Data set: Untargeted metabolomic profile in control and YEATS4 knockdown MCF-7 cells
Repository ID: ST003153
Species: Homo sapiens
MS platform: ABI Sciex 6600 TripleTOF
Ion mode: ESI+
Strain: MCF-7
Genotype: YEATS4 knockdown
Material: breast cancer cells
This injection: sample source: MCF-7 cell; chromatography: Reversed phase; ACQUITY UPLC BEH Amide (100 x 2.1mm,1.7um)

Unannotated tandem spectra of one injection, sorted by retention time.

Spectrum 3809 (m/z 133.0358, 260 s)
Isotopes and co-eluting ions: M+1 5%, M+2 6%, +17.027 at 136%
(61.0120,100) / (44.9824,48) / (72.0054,47) / (87.1042,39) / (44.0531,34) / (70.0746,34) / (41.0404,28) / (70.9988,23) / (58.9992,22) / (43.0552,13)

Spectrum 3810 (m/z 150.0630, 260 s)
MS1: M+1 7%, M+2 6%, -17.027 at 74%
(61.0131,100) / (56.0511,70) / (74.0252,7) / (87.0295,5)

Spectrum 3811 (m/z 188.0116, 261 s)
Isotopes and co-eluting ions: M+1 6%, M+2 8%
(61.0131,100) / (56.0511,61) / (118.0687,36) / (146.0650,23) / (82.0016,17) / (56.9660,15) / (143.0775,12) / (74.0252,12) / (103.9270,10) / (144.0879,9)

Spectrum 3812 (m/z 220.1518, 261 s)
(85.0299,100) / (87.0361,74) / (86.0346,57) / (60.0836,10) / (57.0360,6) / (61.0834,3)

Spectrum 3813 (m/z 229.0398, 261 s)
(56.9660,100) / (82.0004,80) / (103.9284,40) / (142.0053,25) / (118.9500,22) / (85.0325,20) / (86.9600,19) / (79.9818,17) / (93.9996,14) / (71.9529,11)

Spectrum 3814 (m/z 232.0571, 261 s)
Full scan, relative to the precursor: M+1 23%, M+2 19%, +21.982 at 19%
(85.0312,100) / (82.9986,53) / (61.0120,47) / (126.0452,44) / (139.0251,40) / (104.0517,26) / (111.0080,21) / (138.0458,21) / (56.0501,17) / (56.9660,13)

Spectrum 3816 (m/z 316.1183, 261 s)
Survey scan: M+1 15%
(98.9758,100) / (183.0067,41) / (104.1090,38) / (105.1123,12) / (82.0004,7) / (100.1130,7) / (112.9935,7) / (56.9681,5) / (102.9522,5) / (60.0803,3)

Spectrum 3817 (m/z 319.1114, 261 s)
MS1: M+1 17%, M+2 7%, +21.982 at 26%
(188.0121,100) / (102.9565,21) / (81.9991,20) / (56.9660,19) / (170.0540,12) / (142.0037,10) / (206.0253,7) / (112.0097,7) / (118.9484,7) / (86.0972,5)

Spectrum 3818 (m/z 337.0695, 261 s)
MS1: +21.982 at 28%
(188.0102,100) / (56.9660,19) / (142.0020,15) / (206.0233,12) / (102.9550,12) / (81.9965,12) / (118.9500,7) / (144.0204,6) / (109.9960,5) / (71.9529,4)

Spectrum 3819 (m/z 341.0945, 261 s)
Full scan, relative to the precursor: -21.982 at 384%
(188.0121,100) / (214.9678,55) / (192.0027,45) / (167.0235,34) / (196.9492,34) / (258.9714,27) / (180.0227,21) / (206.0213,21) / (341.0988,21) / (56.9649,14)

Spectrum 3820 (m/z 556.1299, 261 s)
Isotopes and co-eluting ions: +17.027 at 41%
(556.1250,100) / (98.9800,11) / (196.9591,11) / (258.9737,11) / (300.1420,11) / (338.0403,11) / (376.0297,11) / (424.9899,11) / (435.0587,11) / (436.0413,11)

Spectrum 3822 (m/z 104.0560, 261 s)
(60.0835,100) / (58.0680,90) / (45.0361,38) / (44.0522,35) / (59.0747,8)

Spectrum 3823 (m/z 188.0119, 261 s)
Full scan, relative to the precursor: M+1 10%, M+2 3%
(60.0824,100) / (58.0659,79) / (56.9649,37) / (118.0701,36) / (82.0003,25) / (146.0631,23) / (103.9269,18) / (104.1089,16) / (143.0757,16) / (79.9817,13)

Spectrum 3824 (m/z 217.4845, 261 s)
(85.0311,100)

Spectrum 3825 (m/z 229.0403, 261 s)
(85.0324,100) / (81.9977,84) / (56.9670,56) / (142.0052,33) / (103.9254,29) / (93.9982,26) / (118.9514,16) / (86.9573,13) / (98.9589,11) / (71.9540,10)

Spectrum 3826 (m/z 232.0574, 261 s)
(85.0311,100) / (82.9985,62) / (61.0131,56) / (112.0245,50) / (126.0419,45) / (104.0587,44) / (111.0049,41) / (139.0249,35) / (156.0190,29) / (187.0304,24)

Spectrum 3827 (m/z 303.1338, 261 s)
(104.0544,100) / (172.0314,57) / (257.1244,57) / (210.1078,43) / (56.0490,28) / (61.0109,28) / (86.0984,28) / (98.9841,28) / (110.0726,28) / (128.0425,28)

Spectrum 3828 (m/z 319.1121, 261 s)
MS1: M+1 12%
(188.0119,100) / (56.9659,21) / (102.9549,20) / (81.9977,15) / (142.0018,12) / (86.0984,9) / (170.0556,9) / (112.0111,7) / (144.0186,6) / (118.9514,4)

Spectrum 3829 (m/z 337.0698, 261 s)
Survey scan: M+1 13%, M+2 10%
(188.0138,100) / (102.9549,13) / (81.9990,12) / (56.9659,11) / (142.0035,7) / (206.0211,7) / (109.9959,5) / (112.0081,4) / (118.9514,4) / (144.0203,4)

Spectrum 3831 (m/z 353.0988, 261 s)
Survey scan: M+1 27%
(188.0099,100) / (204.0389,71) / (56.9659,18) / (160.0488,14) / (102.9549,11) / (67.9822,9) / (312.0787,9) / (81.9964,7) / (198.9857,7) / (147.0210,6)

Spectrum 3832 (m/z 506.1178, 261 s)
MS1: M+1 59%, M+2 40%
(506.1146,100) / (488.1604,9) / (188.0138,5) / (204.0349,3) / (357.0407,3) / (366.0593,3) / (102.9563,2) / (356.0482,2) / (375.0135,2) / (380.0598,2)

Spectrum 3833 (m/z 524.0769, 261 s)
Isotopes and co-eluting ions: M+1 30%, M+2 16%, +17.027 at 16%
(524.0777,100) / (506.1178,27) / (375.0734,3) / (393.0374,2) / (172.0480,2) / (359.0431,2) / (366.0647,2) / (388.0245,2) / (455.0906,2) / (506.6111,2)

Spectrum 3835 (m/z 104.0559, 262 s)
(60.0835,100) / (58.0669,68) / (44.0512,36) / (45.0361,28) / (59.0758,7)

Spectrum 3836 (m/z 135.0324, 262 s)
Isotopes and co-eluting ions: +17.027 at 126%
(60.0824,100) / (58.0669,75) / (46.0747,26) / (44.0503,23) / (104.1089,14) / (89.1185,12) / (63.0072,11) / (43.0514,8) / (45.0351,8) / (73.9997,8)

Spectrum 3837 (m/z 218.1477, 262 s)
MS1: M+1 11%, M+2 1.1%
(85.0311,100) / (60.0824,4)

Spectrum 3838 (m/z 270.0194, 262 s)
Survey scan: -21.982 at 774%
(85.0311,100) / (104.1103,13) / (81.9990,9) / (188.0119,8) / (142.0035,6) / (102.9549,6) / (60.0824,6) / (56.9659,5)

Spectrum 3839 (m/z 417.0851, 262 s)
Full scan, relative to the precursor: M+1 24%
(417.0795,100) / (188.0119,29) / (286.0412,18) / (303.9935,18) / (104.1118,14) / (109.9930,14) / (56.9659,9) / (81.9977,9) / (86.0997,9) / (102.9563,9)

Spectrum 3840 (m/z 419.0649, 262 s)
(359.0537,100) / (401.1110,49) / (417.0853,30) / (149.0283,22) / (270.0006,22) / (288.0222,22) / (71.0864,15) / (133.0359,15) / (150.0612,15) / (186.9650,15)

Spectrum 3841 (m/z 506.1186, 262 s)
(506.1115,100) / (488.1573,8) / (357.0433,5) / (375.0788,3) / (349.0529,2) / (356.0615,2) / (359.0457,2) / (430.0834,2) / (438.6889,2) / (504.5571,2)

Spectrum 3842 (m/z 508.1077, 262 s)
(508.1148,100) / (506.1051,33) / (359.0537,32) / (490.1310,11) / (347.0681,6) / (40.9279,3) / (45.9489,3) / (154.9553,3) / (172.0517,3) / (188.0716,3)

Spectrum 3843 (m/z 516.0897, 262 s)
(516.0973,100) / (508.1116,21) / (172.0444,12) / (256.9757,8) / (414.9755,8) / (85.0376,4) / (148.0486,4) / (168.2115,4) / (169.1003,4) / (188.0851,4)

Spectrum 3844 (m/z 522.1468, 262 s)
(522.1459,100) / (516.0685,10) / (97.0958,5) / (154.9780,5) / (172.0351,5) / (203.2488,5) / (212.7869,5) / (230.1019,5) / (296.7282,5) / (345.9981,5)

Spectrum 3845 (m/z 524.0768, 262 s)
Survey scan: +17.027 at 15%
(524.0777,100) / (506.1178,12) / (375.0870,6) / (393.0291,5) / (172.0407,2) / (359.0617,2) / (384.0621,2) / (522.1363,2) / (522.4639,2) / (188.9283,1)

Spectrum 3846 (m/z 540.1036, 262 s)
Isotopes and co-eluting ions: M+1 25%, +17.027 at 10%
(540.1079,100) / (524.0809,44) / (391.0784,6) / (419.0479,6) / (420.0899,6) / (449.0368,6) / (476.0644,6) / (167.0270,3) / (223.0640,3) / (225.0540,3)

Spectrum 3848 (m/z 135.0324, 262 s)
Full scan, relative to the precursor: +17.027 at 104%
(45.0578,100) / (46.0757,100) / (89.1185,100) / (44.0521,80) / (63.0083,60) / (43.0542,40) / (53.0393,40) / (60.9933,40) / (72.9925,40) / (41.0422,20)

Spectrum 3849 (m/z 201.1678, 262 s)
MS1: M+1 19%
(100.0777,100) / (98.9785,62) / (83.0510,40) / (155.0480,23) / (119.0694,16) / (72.0470,12) / (120.0791,12) / (128.9649,9) / (142.0923,7) / (54.9913,5)

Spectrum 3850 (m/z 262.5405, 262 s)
(98.9813,100) / (56.9659,75) / (142.0018,75) / (188.0061,75) / (61.0108,50) / (82.0003,50) / (102.9563,50) / (111.0079,50) / (144.0169,50) / (155.0078,50)

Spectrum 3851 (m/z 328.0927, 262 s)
(214.9634,100) / (188.0099,86) / (86.0984,13) / (98.9771,10) / (133.0359,10) / (179.0057,10) / (197.0161,10) / (270.9806,10) / (61.0119,8) / (150.0663,8)

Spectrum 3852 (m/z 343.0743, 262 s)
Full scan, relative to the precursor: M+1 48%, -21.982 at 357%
(170.0538,100) / (242.0003,76) / (343.0739,61) / (171.0596,45) / (214.9655,45) / (260.9606,45) / (302.1635,45) / (98.9799,30) / (102.9706,30) / (150.0543,30)

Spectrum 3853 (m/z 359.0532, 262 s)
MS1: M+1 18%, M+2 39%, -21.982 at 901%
(359.0537,100) / (257.9747,33) / (170.0483,21) / (301.1529,21) / (98.9757,16) / (256.9847,16) / (99.9793,11) / (150.0594,11) / (153.0247,11) / (210.0915,11)

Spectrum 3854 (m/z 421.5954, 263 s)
(356.0376,100) / (347.0629,95) / (362.0398,36) / (359.0590,27) / (256.9802,18) / (257.9769,18) / (363.9891,18) / (188.0042,9) / (204.0429,9) / (208.0817,9)

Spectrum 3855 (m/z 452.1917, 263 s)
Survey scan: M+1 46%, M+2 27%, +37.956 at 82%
(321.0880,100) / (303.1365,29) / (332.0283,23) / (347.0655,23) / (304.0597,17) / (348.0611,17) / (243.0531,12) / (320.1141,12) / (356.0773,12) / (86.0997,6)

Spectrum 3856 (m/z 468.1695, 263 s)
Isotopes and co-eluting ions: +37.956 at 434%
(337.0716,100) / (188.0157,35) / (319.1167,32) / (303.1341,30) / (320.0462,13) / (194.0272,8) / (261.9900,8) / (303.9960,8) / (321.0980,8) / (364.0561,8)

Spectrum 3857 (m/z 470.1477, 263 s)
(321.0930,100) / (337.0665,22) / (339.0768,22) / (275.0885,15) / (304.0744,15) / (320.1091,15) / (328.0556,15) / (338.0838,15) / (86.0632,7) / (125.9977,7)

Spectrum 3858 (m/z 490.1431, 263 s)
(490.1403,100) / (321.0854,12) / (359.0564,12) / (472.1811,12) / (104.0587,8) / (129.1022,8) / (260.1167,8) / (341.0594,8) / (135.1564,4) / (149.0849,4)

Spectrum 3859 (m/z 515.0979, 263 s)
(515.0920,100) / (188.0755,8) / (419.3557,8) / (455.2435,8) / (490.1559,8) / (64.9813,4) / (86.9888,4) / (115.9843,4) / (155.8154,4) / (162.0159,4)

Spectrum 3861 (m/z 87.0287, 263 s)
(44.0531,100) / (70.9976,100) / (72.0029,100) / (40.0293,50) / (42.0331,50) / (46.0652,50) / (56.0542,50) / (57.0540,50) / (59.9083,50) / (40.9702,43)

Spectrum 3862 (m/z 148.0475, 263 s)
(74.0082,100) / (46.9950,34) / (88.0234,22) / (102.0045,17) / (44.9814,6) / (60.0835,4)

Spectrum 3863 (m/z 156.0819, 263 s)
(110.0740,100) / (83.0625,66) / (82.0537,52) / (74.0082,39) / (56.9670,26) / (72.9409,26) / (81.0448,26) / (85.0791,26) / (93.0441,26) / (95.0612,26)

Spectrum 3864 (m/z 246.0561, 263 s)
(56.9670,100) / (85.0298,100) / (82.0003,60) / (102.9677,60) / (105.1107,60) / (118.9514,60) / (61.0130,40) / (71.9528,40) / (86.0984,40) / (98.9827,40)

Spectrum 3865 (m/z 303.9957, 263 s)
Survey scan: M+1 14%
(202.9423,100) / (154.9395,60) / (104.0573,40) / (172.9506,40) / (188.9225,40) / (211.1071,40) / (218.9565,40) / (285.9842,40) / (69.0723,20) / (81.9990,20)

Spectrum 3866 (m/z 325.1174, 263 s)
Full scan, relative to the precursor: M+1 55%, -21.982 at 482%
(198.9877,100) / (242.9939,45) / (56.9649,23) / (98.9813,23) / (188.0099,23) / (73.8825,11) / (102.9677,11) / (123.1055,11) / (125.1473,11) / (127.0331,11)

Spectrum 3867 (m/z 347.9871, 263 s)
(98.9771,100) / (136.0664,100) / (230.0806,100) / (86.0606,67) / (214.9531,67) / (302.9775,67) / (330.0339,67) / (71.9504,33) / (80.9739,33) / (94.8955,33)

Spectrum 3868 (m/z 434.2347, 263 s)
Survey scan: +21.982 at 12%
(303.1292,100) / (243.0640,17) / (330.0977,17) / (374.1458,17) / (86.0958,8) / (119.1277,8) / (160.1804,8) / (170.0501,8) / (172.0167,8) / (189.1099,8)

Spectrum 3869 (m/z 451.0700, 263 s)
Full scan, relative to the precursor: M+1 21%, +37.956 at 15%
(451.0761,100) / (356.0402,48) / (360.0077,48) / (261.9787,36) / (303.1316,36) / (346.1053,36) / (286.1743,24) / (303.9984,24) / (305.9963,24) / (319.1091,24)

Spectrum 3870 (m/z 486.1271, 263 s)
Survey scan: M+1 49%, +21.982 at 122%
(337.0665,100) / (451.0671,39) / (328.0455,31) / (346.1053,24) / (321.0955,16) / (349.0581,16) / (355.0756,16) / (403.2247,16) / (47.0625,8) / (108.1232,8)

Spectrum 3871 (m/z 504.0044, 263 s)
(346.0085,100) / (504.0016,40) / (129.1054,27) / (188.0138,27) / (347.0864,27) / (355.0862,27) / (364.0588,27) / (373.6539,27) / (47.0095,14) / (84.0710,14)

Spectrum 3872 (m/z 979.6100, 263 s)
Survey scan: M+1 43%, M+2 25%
(979.5987,100) / (346.0007,7) / (74.9335,4) / (128.0298,4) / (132.8415,4) / (215.9144,4) / (226.1115,4) / (331.1889,4) / (373.0592,4) / (401.7502,4)

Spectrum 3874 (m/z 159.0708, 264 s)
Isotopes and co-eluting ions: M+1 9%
(98.9785,100) / (132.0846,19) / (71.9529,17) / (117.0645,15) / (115.0614,13) / (54.9882,11) / (130.0750,11) / (142.0739,8) / (56.9691,5) / (103.0548,5)

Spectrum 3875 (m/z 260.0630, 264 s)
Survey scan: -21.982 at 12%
(98.9785,100) / (130.0541,5)
